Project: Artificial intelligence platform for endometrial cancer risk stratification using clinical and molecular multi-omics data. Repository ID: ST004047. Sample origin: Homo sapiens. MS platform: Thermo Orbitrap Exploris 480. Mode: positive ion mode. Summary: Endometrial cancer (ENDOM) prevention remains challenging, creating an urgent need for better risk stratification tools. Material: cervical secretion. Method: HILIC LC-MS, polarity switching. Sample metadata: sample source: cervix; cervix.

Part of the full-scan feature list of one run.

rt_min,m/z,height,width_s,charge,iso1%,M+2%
4.62,752.878,2.8e5,5,-,-,-
4.62,637.407,2.5e5,8,-,-,-
4.62,693.937,2.5e5,11,2,90,-
4.62,269.107,2.4e5,5,-,-,-
4.62,958.601,2.3e5,11,-,-,-
4.63,205.097,6.3e5,7,-,-,-
4.63,159.092,5.4e5,7,1,19,-
4.63,118.065,3.2e5,7,-,-,-
4.63,313.212,3.2e5,5,-,-,-
4.63,761.282,3.2e5,10,-,-,-
4.63,890.221,3.1e5,11,3,88,-
4.63,761.483,3.0e5,8,-,-,-
4.63,694.188,3.0e5,11,2,55,-
4.63,630.070,2.8e5,8,-,-,-
4.63,252.121,2.8e5,5,-,-,-
4.63,726.957,2.5e5,13,-,-,-
4.63,946.594,2.2e5,11,1,81,-
4.64,188.071,3.1e6,7,1,12,-
4.64,231.091,1.2e6,10,-,-,-
4.64,196.108,6.9e5,7,-,-,-
4.64,243.060,6.6e5,7,-,-,-
4.64,934.247,3.5e5,10,-,-,-
4.64,253.109,3.4e5,10,-,-,-
4.64,226.024,3.3e5,7,-,-,-
4.64,644.745,3.1e5,7,-,-,-
4.64,331.165,2.9e5,6,-,-,-
4.64,904.896,2.9e5,9,3,103,-
4.64,683.181,2.7e5,7,-,-,-
4.64,622.732,2.6e5,10,-,-,-
4.64,149.060,2.6e5,7,-,-,-
4.64,919.239,2.5e5,11,3,148,-
4.64,353.205,2.4e5,5,-,-,-
4.64,734.465,2.3e5,9,-,-,-
4.64,760.880,2.2e5,9,-,-,-
4.65,778.892,3.8e5,11,-,-,-
4.65,761.081,3.8e5,9,-,-,-
4.65,778.691,3.6e5,13,-,-,-
4.65,946.843,3.5e5,11,2,100,-
4.65,705.194,3.2e5,9,2,55,-
4.65,257.150,2.5e5,5,-,-,-
4.66,146.060,4.5e5,7,-,-,-
4.66,935.837,4.2e5,11,2,65,-
4.66,957.849,4.2e5,10,2,83,-
4.66,1002.126,3.0e5,18,-,-,-
4.66,659.253,2.8e5,11,3,68,-
4.66,934.582,2.7e5,9,-,-,-
4.66,704.944,2.5e5,11,2,129,-
4.67,319.136,1.0e6,6,1,14,-
4.67,112.062,4.0e5,35,-,-,-
4.67,737.963,3.0e5,5,2,99,-
4.67,666.757,2.9e5,15,-,-,-
4.67,716.201,2.9e5,11,2,60,-
4.67,505.210,2.9e5,8,-,-,-
4.67,990.870,2.8e5,11,2,84,-
4.67,659.421,2.8e5,7,-,-,-
4.67,796.703,2.7e5,13,-,-,-
4.67,963.267,2.7e5,8,1,63,-
4.67,715.951,2.6e5,9,2,111,-
4.67,779.093,2.4e5,11,-,-,-
4.67,666.591,2.3e5,10,-,-,-
4.67,949.258,2.3e5,9,-,-,-
4.68,297.154,4.6e5,6,-,-,-
4.68,192.066,4.3e5,7,-,-,-
4.68,968.858,3.7e5,6,2,71,-
4.68,769.886,3.7e5,10,-,-,-
4.68,980.113,3.6e5,7,-,-,-
4.68,958.101,3.5e5,16,-,-,-
4.68,787.697,3.1e5,13,-,-,-
4.68,770.086,3.1e5,10,-,-,-
4.68,787.898,3.0e5,9,-,-,-
4.68,94.065,2.7e5,7,-,-,-
4.68,796.301,2.6e5,19,-,-,-
4.68,977.940,2.4e5,13,3,93,-
4.68,254.108,2.2e5,11,-,-,-
4.69,322.055,1.2e6,6,-,-,-
4.69,306.081,6.1e5,7,-,-,-
4.69,335.110,5.4e5,6,-,-,-
4.69,814.112,4.4e5,9,-,-,-
4.69,209.092,4.2e5,7,-,-,-
4.69,979.863,3.5e5,9,2,82,-
4.69,1001.875,3.4e5,9,2,61,-
4.69,738.214,3.3e5,8,2,49,-
4.69,948.922,3.0e5,10,-,-,-
4.69,749.470,2.8e5,11,-,-,-
4.69,747.852,2.7e5,9,-,-,-
4.69,330.088,2.6e5,6,-,-,-
4.69,1002.626,2.5e5,9,-,-,-
4.69,314.181,2.5e5,5,-,-,-
4.69,651.916,2.5e5,5,3,104,-
4.69,993.283,2.2e5,10,-,-,-
4.70,85.028,1.1e6,6,-,-,-
4.70,379.136,5.1e5,5,-,-,-
4.70,173.081,4.3e5,6,-,-,-
4.70,796.502,4.0e5,8,-,-,-
4.70,727.207,3.8e5,3,-,-,-
4.70,991.120,3.4e5,9,-,-,-
4.70,805.107,3.3e5,11,-,-,-
4.70,963.596,3.2e5,13,1,40,-
4.70,760.478,2.9e5,9,-,-,-
4.70,760.227,2.9e5,15,2,70,-
4.70,727.458,2.8e5,7,-,-,-
4.70,813.712,2.2e5,7,-,-,-
4.72,152.057,6.4e5,7,-,-,-
4.72,292.133,4.8e5,6,-,-,-
4.72,197.176,4.8e5,9,-,-,-
4.72,142.086,4.2e5,11,-,-,-
4.72,358.207,4.1e5,6,-,-,-
4.72,805.307,3.4e5,13,-,-,-
4.72,246.095,3.4e5,8,-,-,-
4.72,456.332,3.1e5,5,-,-,-
4.72,341.181,2.8e5,5,-,-,-
4.72,963.932,2.6e5,9,-,-,-
4.72,644.578,2.3e5,11,3,83,-
4.73,176.066,7.4e5,7,-,-,-
4.73,363.162,5.4e5,5,-,-,-
4.73,188.176,4.8e5,35,-,-,-
4.73,616.177,4.1e5,35,-,-,-
4.73,260.107,4.1e5,7,-,-,-
4.73,822.918,3.4e5,17,-,-,-
4.73,143.118,3.3e5,13,-,-,-
4.73,1013.134,3.1e5,9,2,72,-
4.73,781.990,2.7e5,17,-,-,-
4.73,144.927,2.6e5,33,-,-,-
4.73,652.082,2.6e5,9,-,-,-
4.73,512.242,2.5e5,3,-,-,-
4.73,224.113,2.4e5,9,-,-,-
4.73,483.168,2.3e5,13,-,-,-
4.74,291.084,7.4e5,6,-,-,-
4.74,407.189,2.8e5,5,-,-,-
4.74,749.220,2.8e5,13,2,62,-
4.74,823.118,2.6e5,11,-,-,-
4.74,710.783,2.2e5,7,-,-,-
4.75,160.901,2.8e5,13,-,-,-
4.75,771.233,2.7e5,15,2,69,-
4.75,1045.901,2.7e5,11,-,-,-
4.76,275.110,1.9e6,6,-,-,-
4.76,200.176,1.3e6,8,1,12,-
4.76,227.187,1.2e6,7,1,13,-
4.76,158.118,9.9e5,7,-,-,-
4.76,402.233,4.6e5,6,-,-,-
4.76,423.163,3.2e5,6,-,-,-
4.76,310.133,3.1e5,5,-,-,-
4.76,1023.890,3.0e5,8,2,75,-
4.76,804.253,3.0e5,16,-,-,-
4.76,782.490,2.8e5,15,-,-,-
4.76,840.729,2.5e5,11,-,-,-
4.76,674.096,2.3e5,13,-,-,-
4.77,253.128,4.8e5,6,-,-,-
4.77,183.076,4.2e5,9,-,-,-
4.77,782.240,3.6e5,11,-,-,-
4.77,771.482,3.2e5,11,-,-,-
4.77,840.328,3.1e5,12,-,-,-
4.77,814.313,3.0e5,11,-,-,-
4.77,165.066,2.8e5,17,-,-,-
4.77,695.942,2.8e5,9,-,-,-
4.77,857.938,2.5e5,9,-,-,-
4.77,831.722,2.5e5,20,-,-,-
4.77,467.189,2.4e5,4,-,-,-
4.78,446.260,4.3e5,6,-,-,-
4.78,614.398,4.2e5,7,-,-,-
4.78,1022.300,3.3e5,5,-,-,-
4.78,858.338,2.7e5,14,-,-,-
4.78,822.718,2.6e5,15,-,-,-
4.78,815.509,2.6e5,16,2,71,-
4.78,629.398,2.4e5,9,-,-,-
4.78,732.797,2.3e5,14,-,-,-
4.79,211.101,2.6e6,5,1,9,-
4.79,74.071,5.3e5,10,-,-,-
4.79,534.312,4.6e5,5,-,-,-
4.79,490.286,4.5e5,5,1,33,-
4.79,804.504,3.7e5,5,-,-,-
4.79,175.119,3.3e5,23,-,-,-
4.79,840.528,2.7e5,17,-,-,-
4.79,82.065,2.3e5,58,-,-,-
4.80,85.076,2.4e6,11,-,-,-
4.80,277.073,2.2e6,6,1,12,-
4.80,166.107,5.8e5,5,-,-,-
4.82,169.134,1.2e6,115,1,11,-
4.82,100.076,4.7e5,25,-,-,-
4.82,578.338,3.7e5,5,-,-,-
4.82,622.364,3.4e5,5,-,-,-
4.82,282.191,3.2e5,14,-,-,-
4.82,220.118,3.1e5,5,-,-,-
4.82,240.063,2.4e5,4,-,-,-
4.83,231.084,3.1e6,4,1,8,-
4.83,130.097,1.5e6,7,-,-,-
4.83,112.087,6.8e5,7,-,-,-
4.83,70.065,6.1e5,7,-,-,-
4.83,247.058,5.7e5,4,-,-,-
4.83,226.105,5.5e5,5,-,-,-
4.83,224.089,4.7e5,5,-,-,-
4.83,182.079,4.5e5,3,-,-,-
4.83,805.508,3.3e5,15,-,-,-
4.83,793.246,3.0e5,11,-,-,-
4.83,849.333,2.8e5,11,-,-,-
4.83,202.119,2.7e5,9,-,-,-
4.83,849.133,2.4e5,9,-,-,-
4.83,209.102,2.3e5,5,-,-,-
4.84,299.244,1.3e6,7,1,18,-
4.84,837.523,3.9e5,5,-,-,-
4.84,666.390,2.8e5,5,-,-,-
4.84,837.273,2.7e5,20,-,-,-
4.84,815.761,2.2e5,6,-,-,-
4.85,1095.674,2.9e5,6,-,-,-
4.85,919.976,2.8e5,9,-,-,-
4.85,710.416,2.6e5,5,-,-,-
4.85,831.923,2.6e5,14,-,-,-
4.85,722.451,2.4e5,13,-,-,-
4.85,1037.309,2.3e5,9,-,-,-
4.86,238.165,3.6e5,9,-,-,-
4.86,681.429,3.4e5,3,1,54,-
4.86,826.266,3.1e5,11,-,-,-
4.86,893.159,3.1e5,11,-,-,-
4.86,826.516,2.9e5,9,-,-,-
4.86,776.655,2.8e5,13,-,-,-
4.86,735.062,2.7e5,14,-,-,-
4.86,228.010,2.7e5,6,-,-,-
4.86,1034.895,2.6e5,9,-,-,-
4.87,273.192,1.8e6,4,1,14,-
4.87,247.177,6.8e5,4,-,-,-
4.87,296.245,5.6e5,7,-,-,-
4.87,875.548,4.3e5,11,-,-,-
4.87,793.497,3.8e5,9,-,-,-
4.87,875.749,3.7e5,13,-,-,-
4.87,859.284,3.5e5,7,-,-,-
4.87,682.030,3.0e5,7,-,-,-
4.87,673.425,2.9e5,17,-,-,-
4.87,848.530,2.9e5,11,-,-,-
4.87,1101.436,2.8e5,5,-,-,-
4.87,1090.429,2.8e5,11,-,-,-
4.87,1068.165,2.8e5,13,-,-,-
4.87,1081.002,2.8e5,9,-,-,-
4.87,243.985,2.5e5,5,-,-,-
4.87,848.781,2.4e5,9,-,-,-
4.87,762.314,2.3e5,10,-,-,-
4.88,299.137,8.2e5,6,-,-,-
4.88,145.099,5.4e5,5,-,-,-
4.88,829.854,5.1e5,10,-,-,-
4.88,884.353,4.9e5,5,-,-,-
4.88,325.152,4.8e5,5,-,-,-
4.88,884.754,4.0e5,14,-,-,-
4.88,911.170,3.8e5,11,-,-,-
4.88,1123.198,3.0e5,10,-,-,-
4.88,893.558,3.0e5,13,-,-,-
4.88,867.346,2.8e5,7,-,-,-
4.88,837.023,2.8e5,11,-,-,-
4.88,649.411,2.7e5,10,-,-,-
4.88,1096.012,2.7e5,9,-,-,-
4.88,790.864,2.6e5,17,-,-,-
4.88,867.144,2.5e5,17,-,-,-
4.88,1139.697,2.4e5,5,-,-,-
4.88,866.743,2.4e5,14,-,-,-
4.88,647.410,2.3e5,8,-,-,-
4.89,235.165,1.6e6,3,-,-,-
4.89,273.121,6.9e5,7,-,-,-
4.89,902.165,4.4e5,7,-,-,-
4.89,119.083,4.3e5,7,-,-,-
4.89,726.256,4.0e5,11,-,-,-
4.89,575.303,4.0e5,4,-,-,-
4.89,1024.138,4.0e5,4,-,-,-
4.89,754.643,4.0e5,3,-,-,-
4.89,875.949,3.9e5,8,-,-,-
4.89,1111.940,3.5e5,5,-,-,-
4.89,914.319,3.3e5,16,2,89,-
4.89,928.381,3.1e5,4,-,-,-
4.89,656.015,2.9e5,11,-,-,-
4.89,1035.145,2.8e5,9,-,-,-
4.89,838.023,2.8e5,7,-,-,-
4.89,776.991,2.7e5,5,-,-,-
4.89,837.772,2.7e5,8,-,-,-
4.89,811.842,2.7e5,25,-,-,-
4.89,691.035,2.6e5,11,-,-,-
4.89,682.631,2.6e5,8,-,-,-
4.89,825.770,2.6e5,6,-,-,-
4.89,634.400,2.3e5,17,-,-,-
4.89,903.812,2.3e5,9,-,-,-
4.89,853.514,2.2e5,9,-,-,-
4.90,84.081,2.9e6,10,1,6,-
4.90,903.061,3.5e5,10,2,115,-
4.90,1067.913,3.4e5,8,-,-,-
4.90,691.236,3.4e5,5,-,-,-
4.90,815.009,3.1e5,13,-,-,-
4.90,958.346,3.0e5,12,-,-,-
4.90,102.055,2.9e5,9,-,-,-
4.90,1046.402,2.9e5,6,-,-,-
4.90,849.534,2.8e5,13,-,-,-
4.90,870.793,2.8e5,11,-,-,-
4.90,673.625,2.5e5,8,-,-,-
4.92,807.871,9.6e5,15,1,19,-
4.92,104.101,5.2e5,2,-,-,-
4.92,937.386,5.0e5,5,-,-,-
4.92,699.841,4.5e5,7,-,-,-
4.92,881.298,3.8e5,11,-,-,-
4.92,892.306,3.7e5,10,2,82,-
4.92,726.456,3.5e5,12,-,-,-
4.92,781.489,3.2e5,5,-,-,-
4.92,870.044,3.1e5,9,-,-,-
4.92,858.140,3.0e5,13,-,-,-
4.92,901.964,2.8e5,8,-,-,-
4.92,700.042,2.7e5,8,-,-,-
4.92,691.436,2.5e5,8,-,-,-
4.92,848.029,2.4e5,12,-,-,-
4.92,1156.466,2.4e5,7,-,-,-
4.93,903.312,4.2e5,9,-,-,-
4.93,884.553,4.1e5,13,-,-,-
4.93,936.332,4.0e5,11,-,-,-
4.93,859.535,3.9e5,5,-,-,-
4.93,910.970,3.5e5,14,-,-,-
4.93,1057.157,3.5e5,5,-,-,-
4.93,919.775,3.4e5,7,-,-,-
4.93,914.570,3.2e5,8,-,-,-
4.93,890.554,3.2e5,5,-,-,-
4.93,963.803,3.1e5,7,-,-,-
4.93,928.781,3.0e5,9,-,-,-
4.93,708.646,2.9e5,7,-,-,-
4.93,893.359,2.8e5,14,-,-,-
4.93,106.114,2.6e5,18,-,-,-
4.93,892.056,2.4e5,17,2,139,-
4.93,761.979,2.4e5,10,-,-,-
4.94,221.186,2.5e6,7,1,14,-
4.94,789.860,1.2e6,17,-,-,-
4.94,104.112,8.3e5,3,-,-,-
4.94,105.104,7.8e5,16,-,-,-
4.94,104.114,5.4e5,5,-,-,-
4.94,106.111,4.3e5,15,-,-,-
4.94,870.292,3.4e5,11,-,-,-
4.94,813.913,3.4e5,11,-,-,-
4.94,857.939,3.1e5,5,-,-,-
4.94,708.846,2.9e5,9,-,-,-
4.94,518.317,2.7e5,5,-,-,-
4.94,608.385,2.5e5,10,-,-,-
4.94,954.996,2.4e5,5,-,-,-
4.95,761.677,3.9e5,7,-,-,-
4.95,1112.190,3.2e5,11,-,-,-
4.95,682.430,2.6e5,3,-,-,-
4.96,870.541,3.7e5,9,-,-,-
4.96,946.191,3.5e5,15,-,-,-
4.96,947.339,3.1e5,9,-,-,-
4.96,904.063,2.6e5,9,-,-,-
4.96,902.365,2.6e5,10,-,-,-
4.96,881.049,2.5e5,11,2,165,-
4.96,761.879,2.5e5,9,-,-,-
4.96,778.889,2.5e5,5,-,-,-
4.96,936.083,2.5e5,13,-,-,-
4.96,776.486,2.2e5,6,-,-,-
4.97,104.102,1.3e6,7,-,-,-
4.97,104.101,6.0e5,8,-,-,-
4.97,969.601,3.3e5,11,-,-,-
4.97,925.577,3.2e5,11,-,-,-
4.97,744.068,3.0e5,7,-,-,-
4.97,700.441,2.7e5,7,-,-,-
4.97,204.044,2.7e5,5,-,-,-
4.97,737.462,2.5e5,8,-,-,-
4.97,946.590,2.4e5,13,-,-,-
4.97,743.866,2.2e5,15,-,-,-
4.98,104.112,7.9e5,15,-,-,-
4.98,928.580,3.6e5,9,-,-,-
4.98,770.283,3.5e5,9,-,-,-
4.98,925.326,2.8e5,12,2,66,-
4.98,784.161,2.4e5,11,-,-,-
4.99,276.181,6.9e5,7,-,-,-
4.99,936.582,4.1e5,11,-,-,-
4.99,199.101,3.2e5,8,-,-,-
4.99,980.361,2.2e5,9,-,-,-
5.00,158.067,2.2e5,13,-,-,-
5.02,770.483,3.1e5,12,-,-,-
5.02,796.898,2.7e5,10,-,-,-
5.03,182.075,4.1e5,15,-,-,-
5.03,969.352,3.2e5,8,-,-,-
5.03,761.477,3.0e5,6,1,59,-
5.04,150.058,7.0e5,7,-,-,-
5.04,779.289,2.5e5,10,-,-,-
5.04,796.699,2.4e5,15,-,-,-
5.05,133.032,4.5e5,7,-,-,-
5.05,667.089,2.2e5,6,-,-,-
5.05,674.424,2.2e5,9,-,-,-
5.06,139.050,1.1e6,6,-,-,-
5.06,144.927,3.2e5,15,-,-,-
5.06,805.503,2.8e5,7,1,46,-
5.06,681.429,2.5e5,6,-,-,-
5.06,823.114,2.4e5,11,-,-,-
5.07,625.324,1.1e6,5,1,36,-
5.07,647.306,3.6e5,5,-,-,-
5.07,641.298,3.1e5,5,-,-,-
5.07,669.288,2.5e5,3,-,-,-
5.07,528.310,2.5e5,4,-,-,-
5.07,805.904,2.3e5,9,-,-,-
5.08,85.028,7.6e5,5,-,-,-
5.08,849.530,3.7e5,3,-,-,-
5.08,925.076,2.3e5,19,-,-,-
5.09,160.901,3.3e5,13,-,-,-
5.10,615.180,2.7e5,7,-,-,-
5.10,128.953,2.6e5,42,-,-,-
5.12,159.065,3.4e5,7,-,-,-
5.14,91.321,8.7e5,3,-,-,-
5.14,779.487,2.7e5,5,-,-,-
5.15,865.850,5.5e5,3,-,-,-
5.15,928.846,2.6e5,3,-,-,-
5.15,725.789,2.2e5,5,-,-,-
5.16,138.055,1.2e6,9,-,-,-
